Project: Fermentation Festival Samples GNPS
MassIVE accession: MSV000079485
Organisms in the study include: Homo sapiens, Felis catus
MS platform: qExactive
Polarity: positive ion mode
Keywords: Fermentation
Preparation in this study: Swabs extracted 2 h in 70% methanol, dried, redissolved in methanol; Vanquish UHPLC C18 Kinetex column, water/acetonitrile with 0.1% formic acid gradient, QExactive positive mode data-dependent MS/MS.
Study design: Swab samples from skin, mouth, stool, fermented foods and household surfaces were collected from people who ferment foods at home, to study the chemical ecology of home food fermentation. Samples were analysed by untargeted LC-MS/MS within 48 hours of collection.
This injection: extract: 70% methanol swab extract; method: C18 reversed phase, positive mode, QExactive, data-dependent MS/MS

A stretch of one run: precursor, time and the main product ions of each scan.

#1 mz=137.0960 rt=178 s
mz <- c(137.096, 122.072, 122.036, 119.086, 119.049, 109.101, 109.065, 107.086)
intensity <- c(100, 2, 7, 31, 2, 51, 14, 3)

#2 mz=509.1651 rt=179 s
mz <- c(491.261, 275.091, 247.096, 221.081, 181.049)
intensity <- c(4, 11, 4, 3, 100)

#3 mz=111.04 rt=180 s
mz <- c(111.081, 111.044)
intensity <- c(100, 42)

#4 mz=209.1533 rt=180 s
mz <- c(209.153, 191.106, 181.122, 177.054, 163.112, 153.127, 153.091, 151.112, 149.096, 149.060, 145.101, 135.117, 133.101, 131.086, 121.101, 121.065, 119.086, 111.081, 111.044, 109.101, 107.086, 105.070)
intensity <- c(27, 40, 32, 26, 82, 53, 50, 26, 22, 41, 51, 69, 38, 23, 36, 29, 29, 52, 100, 44, 55, 23)

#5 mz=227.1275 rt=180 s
mz <- c(227.127, 209.153, 209.117, 191.106, 181.122, 173.096, 165.054, 163.112, 153.127, 149.096, 145.101, 135.117, 131.086, 127.075, 123.080, 121.101, 121.029, 119.086, 111.081, 111.044, 109.101, 107.086)
intensity <- c(26, 4, 6, 13, 33, 6, 31, 51, 22, 6, 13, 26, 4, 6, 5, 13, 100, 4, 8, 32, 9, 10)

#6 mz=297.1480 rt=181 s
mz <- c(297.148, 279.137, 264.114, 261.127, 251.106, 250.098, 237.091, 233.132, 233.095, 225.091, 223.075, 219.080, 213.091, 211.075, 209.096, 199.075, 197.060, 195.081)
intensity <- c(47, 67, 3, 20, 15, 5, 100, 3, 4, 10, 40, 7, 14, 38, 4, 19, 8, 4)

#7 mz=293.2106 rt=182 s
mz <- c(275.200, 189.128, 175.148, 165.127, 159.117, 153.091, 151.112, 149.096, 147.117, 137.096, 135.117, 135.080, 133.101, 127.112, 125.096, 123.081, 119.086, 109.101, 109.065, 107.086, 105.070, 101.060)
intensity <- c(51, 52, 57, 50, 46, 95, 47, 63, 92, 46, 70, 71, 68, 73, 78, 100, 75, 72, 69, 90, 44, 46)

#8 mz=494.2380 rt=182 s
mz <- c(297.148, 279.138, 261.127, 251.106, 237.091, 225.091, 223.075, 213.091, 211.075, 199.075, 197.060)
intensity <- c(94, 100, 14, 15, 26, 5, 22, 6, 12, 5, 4)

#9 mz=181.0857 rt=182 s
mz <- c(181.085, 171.065, 163.111, 163.075, 139.982, 135.117, 135.080, 123.080, 123.044, 121.101, 121.065, 111.969, 107.086, 105.034)
intensity <- c(9, 7, 8, 8, 10, 6, 9, 4, 85, 12, 4, 3, 5, 100)

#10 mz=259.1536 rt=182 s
mz <- c(259.153, 241.143, 203.128, 185.117, 156.110, 149.096, 139.112, 131.085, 121.101, 119.086, 111.117, 107.086, 107.049)
intensity <- c(35, 7, 72, 9, 6, 9, 100, 6, 62, 4, 13, 6, 6)

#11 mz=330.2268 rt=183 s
mz <- c(295.190, 277.180, 259.170, 213.112, 209.118, 195.102, 191.106, 183.101, 169.086, 167.143, 167.106, 153.091, 149.132, 149.096, 129.054, 127.112, 125.097, 125.060, 123.080, 121.101, 109.101, 107.086)
intensity <- c(20, 32, 14, 22, 20, 21, 4, 4, 13, 100, 11, 10, 48, 5, 5, 6, 11, 12, 9, 13, 16, 16)

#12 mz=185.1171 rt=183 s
mz <- c(185.116, 167.143, 167.106, 154.062, 153.055, 149.096, 139.112, 131.085, 125.096, 125.060, 121.101, 111.117, 107.086, 105.070, 101.060)
intensity <- c(16, 3, 9, 5, 18, 11, 50, 9, 8, 8, 100, 13, 19, 4, 3)

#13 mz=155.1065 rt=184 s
mz <- c(155.107, 137.096, 131.974, 127.112, 119.086, 113.964, 113.096, 113.060, 109.101, 109.065, 107.086, 101.060)
intensity <- c(32, 38, 4, 24, 28, 24, 3, 16, 100, 7, 3, 8)

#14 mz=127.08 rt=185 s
mz <- c(116.966, 109.102, 109.065)
intensity <- c(5, 100, 60)

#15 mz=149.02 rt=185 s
mz <- c(149.023, 131.049, 121.101, 121.029, 107.086, 105.034)
intensity <- c(53, 5, 4, 10, 5, 100)

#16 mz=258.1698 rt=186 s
mz <- c(240.159, 222.148, 212.200, 181.122, 155.107, 154.123, 137.096, 119.086, 113.060, 109.101, 104.071)
intensity <- c(9, 10, 4, 4, 100, 5, 21, 12, 3, 16, 26)

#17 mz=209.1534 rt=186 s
mz <- c(209.153, 191.143, 177.055, 173.133, 163.111, 153.091, 151.112, 149.132, 149.060, 145.101, 139.112, 135.117, 133.101, 127.075, 121.101, 121.065, 119.086, 111.081, 109.101, 109.065, 107.086, 105.070)
intensity <- c(42, 24, 29, 29, 48, 100, 43, 20, 49, 44, 27, 57, 58, 33, 34, 40, 26, 33, 36, 25, 58, 24)

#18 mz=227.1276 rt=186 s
mz <- c(227.127, 209.153, 209.118, 191.143, 181.122, 167.071, 163.112, 153.091, 151.112, 145.101, 135.117, 133.101, 127.075, 125.096, 125.060, 123.080, 121.101, 119.086, 109.101, 107.086, 107.049, 105.070)
intensity <- c(75, 11, 14, 7, 24, 8, 100, 8, 16, 33, 70, 11, 49, 14, 7, 12, 22, 12, 22, 22, 8, 7)

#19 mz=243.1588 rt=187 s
mz <- c(209.153, 207.137, 196.940, 191.143, 179.106, 173.133, 165.128, 161.096, 151.112, 149.096, 139.112, 137.096, 135.080, 133.101, 131.086, 123.117, 123.081, 119.086, 109.102, 109.065, 107.086, 105.070)
intensity <- c(32, 12, 11, 27, 11, 44, 23, 20, 25, 11, 49, 11, 25, 100, 22, 36, 48, 25, 31, 32, 41, 31)

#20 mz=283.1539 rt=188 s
mz <- c(283.151, 265.141, 227.128, 207.065, 189.127, 181.122, 163.112, 149.060, 149.023, 147.080, 145.101, 137.096, 135.117, 133.102, 133.065, 121.101, 121.065, 119.085, 107.086, 107.049)
intensity <- c(15, 5, 47, 8, 10, 12, 62, 5, 13, 7, 17, 3, 35, 4, 7, 7, 3, 5, 9, 100)

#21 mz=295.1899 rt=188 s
mz <- c(295.187, 277.179, 259.169, 237.091, 209.117, 195.101, 191.106, 181.122, 167.106, 163.112, 155.107, 153.091, 151.112, 149.096, 145.101, 133.101, 127.112, 125.096, 125.060, 123.081, 121.101, 109.102)
intensity <- c(34, 16, 10, 11, 100, 10, 28, 16, 16, 16, 14, 16, 10, 11, 10, 10, 29, 12, 32, 12, 16, 11)

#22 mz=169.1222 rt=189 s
mz <- c(169.122, 151.112, 141.127, 141.054, 133.101, 123.117, 123.081, 111.081, 111.044, 109.101, 109.065, 107.086, 105.070)
intensity <- c(19, 19, 15, 4, 33, 100, 4, 13, 3, 18, 5, 31, 22)

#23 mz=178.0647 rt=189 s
mz <- c(178.064, 172.952, 169.059, 163.007, 154.941, 119.049, 107.049)
intensity <- c(22, 8, 9, 3, 3, 31, 100)

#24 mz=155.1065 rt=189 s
mz <- c(155.106, 137.096, 127.112, 119.086, 113.964, 113.060, 109.101, 109.065, 101.060)
intensity <- c(27, 32, 20, 27, 18, 17, 100, 5, 7)

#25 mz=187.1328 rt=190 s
mz <- c(187.131, 169.122, 159.081, 151.112, 145.065, 141.127, 133.101, 133.065, 123.117, 121.101, 111.081, 109.101, 107.086, 107.049, 105.070)
intensity <- c(24, 7, 7, 12, 25, 11, 36, 7, 100, 3, 6, 16, 5, 6, 4)

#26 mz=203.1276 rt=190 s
mz <- c(203.127, 185.117, 167.107, 157.122, 149.096, 139.112, 131.085, 121.101, 111.117, 107.086)
intensity <- c(36, 6, 4, 3, 9, 100, 4, 72, 13, 4)

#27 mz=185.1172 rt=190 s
mz <- c(185.115, 167.107, 149.096, 139.112, 131.086, 121.101, 111.117, 107.086, 101.060)
intensity <- c(4, 3, 6, 47, 9, 100, 13, 13, 4)

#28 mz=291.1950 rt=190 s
mz <- c(291.194, 273.185, 255.174, 215.143, 197.132, 173.132, 171.117, 163.111, 149.096, 147.117, 145.101, 139.039, 137.096, 135.080, 133.101, 123.081, 121.102, 119.086, 109.102, 109.065, 107.086, 105.070)
intensity <- c(20, 39, 20, 42, 19, 21, 12, 17, 14, 100, 31, 12, 39, 40, 34, 14, 15, 28, 17, 16, 18, 14)

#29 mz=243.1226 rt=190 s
mz <- c(207.137, 189.091, 179.106, 171.080, 165.127, 161.096, 151.112, 143.085, 139.111, 139.075, 133.101, 123.117, 123.080, 121.101, 121.065, 119.086, 111.081, 109.102, 109.029, 107.086, 107.049, 105.070)
intensity <- c(9, 28, 33, 15, 9, 57, 38, 13, 13, 13, 100, 16, 11, 10, 14, 21, 10, 15, 20, 17, 14, 20)

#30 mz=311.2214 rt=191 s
mz <- c(293.211, 275.200, 225.112, 193.159, 189.127, 175.148, 165.127, 155.106, 151.112, 149.096, 147.117, 137.096, 135.117, 133.101, 127.112, 127.075, 125.096, 123.080, 119.086, 109.101, 107.086, 105.070)
intensity <- c(40, 51, 37, 57, 55, 52, 61, 59, 30, 39, 40, 36, 31, 39, 82, 34, 100, 66, 36, 43, 82, 37)

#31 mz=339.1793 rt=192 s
mz <- c(339.177, 321.202, 321.168, 303.160, 175.112, 170.057, 169.049, 167.069, 165.091, 163.112, 155.106, 153.091, 149.058, 137.096, 127.112, 125.096, 123.081, 121.101, 119.086, 111.081, 109.065, 107.086)
intensity <- c(100, 12, 25, 22, 10, 26, 40, 20, 19, 19, 10, 27, 22, 10, 22, 29, 19, 17, 10, 10, 25, 18)

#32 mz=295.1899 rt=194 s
mz <- c(295.188, 277.180, 259.169, 209.117, 191.107, 183.138, 181.122, 179.106, 173.096, 167.106, 163.112, 155.106, 149.096, 135.117, 127.112, 125.096, 125.060, 123.080, 121.101, 121.065, 119.086, 107.086)
intensity <- c(14, 8, 7, 100, 24, 4, 15, 5, 5, 5, 17, 12, 6, 5, 22, 4, 25, 5, 11, 5, 5, 5)

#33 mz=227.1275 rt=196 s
mz <- c(227.127, 209.153, 209.117, 191.142, 181.122, 163.112, 153.054, 151.112, 145.101, 135.117, 135.080, 133.101, 125.096, 125.060, 123.081, 121.101, 121.065, 119.086, 109.101, 107.086, 107.049, 105.070)
intensity <- c(74, 6, 5, 3, 20, 100, 3, 5, 28, 57, 5, 6, 7, 5, 8, 16, 4, 8, 11, 17, 6, 4)

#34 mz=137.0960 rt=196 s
mz <- c(137.096, 122.036, 119.086, 119.049, 117.070, 109.101, 109.065, 107.086)
intensity <- c(100, 2, 32, 1, 3, 40, 10, 2)

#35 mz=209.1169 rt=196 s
mz <- c(177.054, 163.112, 153.091, 151.111, 149.096, 149.060, 145.101, 135.117, 135.080, 133.101, 131.085, 125.060, 123.081, 121.101, 121.065, 119.086, 117.070, 109.102, 107.086, 107.049, 106.042, 105.070)
intensity <- c(12, 86, 9, 12, 7, 22, 76, 100, 11, 11, 8, 15, 10, 27, 27, 21, 16, 9, 62, 18, 10, 13)

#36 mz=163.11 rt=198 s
mz <- c(163.111, 139.982, 116.966, 105.034)
intensity <- c(5, 100, 25, 41)

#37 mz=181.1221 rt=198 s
mz <- c(181.122, 171.065, 163.112, 163.075, 145.101, 139.982, 139.112, 135.117, 135.080, 125.060, 123.080, 123.044, 121.101, 121.065, 119.086, 117.070, 111.969, 111.044, 107.086, 107.049, 105.070, 105.034)
intensity <- c(100, 29, 96, 42, 43, 60, 16, 93, 75, 15, 16, 12, 84, 36, 15, 14, 16, 19, 54, 18, 15, 16)

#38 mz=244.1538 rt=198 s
mz <- c(227.127, 181.122, 163.111, 145.101, 135.116, 107.085)
intensity <- c(100, 12, 41, 11, 17, 3)

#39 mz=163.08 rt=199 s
mz <- c(139.982, 119.049, 116.966, 105.034)
intensity <- c(92, 3, 16, 100)

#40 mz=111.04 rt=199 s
mz <- c(111.081, 111.044)
intensity <- c(100, 34)

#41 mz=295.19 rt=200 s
mz <- c(295.188, 277.179, 259.169, 209.117, 197.117, 191.107, 183.138, 181.122, 179.107, 173.096, 163.112, 155.106, 149.096, 145.101, 135.117, 127.112, 125.060, 123.081, 121.101, 121.065, 119.086, 107.086)
intensity <- c(6, 6, 4, 100, 4, 20, 4, 14, 5, 5, 16, 8, 3, 4, 6, 22, 22, 6, 10, 4, 3, 5)

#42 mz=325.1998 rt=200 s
mz <- c(325.198, 307.190, 289.179, 271.169, 181.049, 173.096, 163.112, 161.096, 153.091, 149.096, 137.096, 135.080, 133.101, 131.049, 125.096, 123.081, 119.086, 113.060, 111.081, 109.065, 107.086, 107.050)
intensity <- c(100, 25, 30, 17, 28, 16, 14, 16, 14, 22, 17, 17, 15, 25, 19, 32, 16, 13, 14, 23, 18, 50)

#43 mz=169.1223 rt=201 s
mz <- c(169.122, 151.112, 151.075, 141.127, 141.055, 133.101, 133.017, 127.112, 127.075, 125.096, 125.060, 123.117, 123.080, 117.966, 111.081, 109.101, 109.065, 109.029, 107.086, 106.037, 105.070, 105.034)
intensity <- c(27, 60, 15, 10, 10, 43, 11, 9, 5, 13, 9, 69, 15, 5, 15, 79, 20, 10, 100, 9, 24, 38)

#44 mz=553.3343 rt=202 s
mz <- c(553.341, 535.332, 470.951, 315.156, 309.166, 267.156, 251.125, 193.159, 183.099, 181.049, 164.089, 137.059, 133.086, 125.838, 102.067, 100.944)
intensity <- c(100, 12, 2, 2, 6, 2, 2, 2, 1, 19, 1, 1, 2, 1, 1, 1)

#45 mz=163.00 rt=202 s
mz <- c(139.982, 105.034)
intensity <- c(20, 100)

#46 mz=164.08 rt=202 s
mz <- c(164.079, 140.982, 139.982, 117.966, 116.966, 106.037, 105.034)
intensity <- c(58, 25, 8, 7, 4, 100, 44)

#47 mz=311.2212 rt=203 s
mz <- c(293.210, 275.200, 211.169, 207.138, 193.159, 189.127, 175.148, 165.127, 155.106, 151.112, 149.096, 147.117, 135.117, 133.101, 127.112, 127.075, 125.096, 123.081, 119.086, 109.101, 107.086, 105.070)
intensity <- c(33, 42, 44, 22, 96, 62, 79, 41, 53, 33, 25, 28, 25, 38, 82, 24, 95, 48, 28, 46, 100, 50)

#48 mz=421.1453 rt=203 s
mz <- c(421.146, 403.246, 333.094, 305.135, 229.068, 177.127, 125.095, 123.081, 123.042)
intensity <- c(100, 2, 1, 1, 1, 1, 1, 1, 1)

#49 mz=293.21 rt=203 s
mz <- c(293.210, 275.200, 193.158, 189.127, 175.148, 165.127, 163.112, 159.117, 155.106, 151.112, 149.096, 147.117, 135.117, 133.101, 131.086, 127.112, 125.096, 123.080, 119.086, 109.101, 107.086, 105.070)
intensity <- c(39, 47, 56, 65, 58, 33, 29, 27, 37, 52, 53, 42, 38, 36, 28, 97, 69, 74, 31, 29, 100, 61)

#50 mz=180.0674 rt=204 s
mz <- c(174.985, 151.028, 133.017, 115.007, 106.037, 105.034)
intensity <- c(4, 10, 22, 7, 4, 100)

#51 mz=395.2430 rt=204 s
mz <- c(395.241, 377.233, 377.192, 359.221, 209.117, 155.107, 149.096, 149.059, 147.117, 145.101, 141.091, 137.096, 135.080, 133.101, 127.112, 125.096, 123.080, 121.101, 119.086, 109.101, 109.065, 107.086)
intensity <- c(100, 8, 7, 12, 19, 15, 8, 22, 14, 7, 15, 7, 15, 14, 18, 24, 8, 14, 14, 7, 13, 14)

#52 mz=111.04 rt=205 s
mz <- c(111.092, 111.081, 111.044, 109.748)
intensity <- c(13, 100, 34, 3)

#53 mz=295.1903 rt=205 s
mz <- c(295.187, 277.180, 259.169, 209.117, 191.106, 181.122, 179.107, 173.096, 163.112, 155.107, 149.133, 149.096, 147.117, 135.117, 133.101, 127.112, 125.060, 123.081, 121.101, 119.086, 109.102, 107.086)
intensity <- c(9, 8, 7, 100, 22, 16, 6, 7, 16, 12, 11, 9, 9, 9, 8, 26, 29, 8, 16, 7, 7, 13)

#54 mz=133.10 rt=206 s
mz <- c(133.101, 131.086, 105.070, 103.055)
intensity <- c(100, 5, 93, 3)

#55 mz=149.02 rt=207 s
mz <- c(149.023, 131.085, 131.049, 121.101, 121.029, 107.086, 105.034)
intensity <- c(93, 4, 3, 4, 17, 6, 100)

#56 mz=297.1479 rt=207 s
mz <- c(297.147, 279.137, 261.185, 261.127, 251.142, 251.107, 250.099, 237.128, 237.091, 236.082, 233.095, 225.091, 223.075, 219.081, 213.091, 211.075, 209.096, 199.075, 197.060, 133.065, 107.086, 105.034)
intensity <- c(47, 67, 5, 16, 4, 14, 6, 4, 100, 4, 4, 9, 33, 7, 13, 40, 4, 20, 7, 5, 4, 4)

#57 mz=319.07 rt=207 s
mz <- c(301.055, 261.023, 243.013, 220.992, 202.980, 105.034)
intensity <- c(3, 100, 18, 19, 3, 12)

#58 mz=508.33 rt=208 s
mz <- c(311.155, 177.112, 173.096, 166.094, 165.091, 155.099, 146.094, 133.086, 124.081, 102.068)
intensity <- c(12, 27, 4, 4, 12, 4, 10, 100, 14, 41)

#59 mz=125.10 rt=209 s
mz <- c(125.096, 107.086, 107.049)
intensity <- c(100, 39, 4)

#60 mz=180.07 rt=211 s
mz <- c(173.048, 151.028, 133.017, 131.002, 115.007, 112.991, 106.037, 105.034)
intensity <- c(7, 6, 15, 4, 6, 3, 4, 100)

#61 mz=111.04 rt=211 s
mz <- c(111.109, 111.092, 111.081, 111.044)
intensity <- c(4, 17, 100, 41)

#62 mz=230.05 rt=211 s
mz <- c(207.031, 205.016, 189.021, 187.005, 164.984, 148.989, 146.974, 130.979)
intensity <- c(85, 62, 5, 26, 8, 100, 32, 99)

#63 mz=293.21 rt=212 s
mz <- c(293.210, 275.200, 257.189, 177.127, 163.112, 159.117, 151.112, 149.096, 147.117, 145.101, 137.096, 135.117, 135.080, 133.101, 131.086, 125.096, 123.081, 119.086, 109.101, 109.065, 107.086, 105.070)
intensity <- c(40, 100, 30, 32, 51, 32, 65, 56, 47, 38, 32, 30, 29, 54, 27, 30, 60, 50, 35, 27, 67, 44)
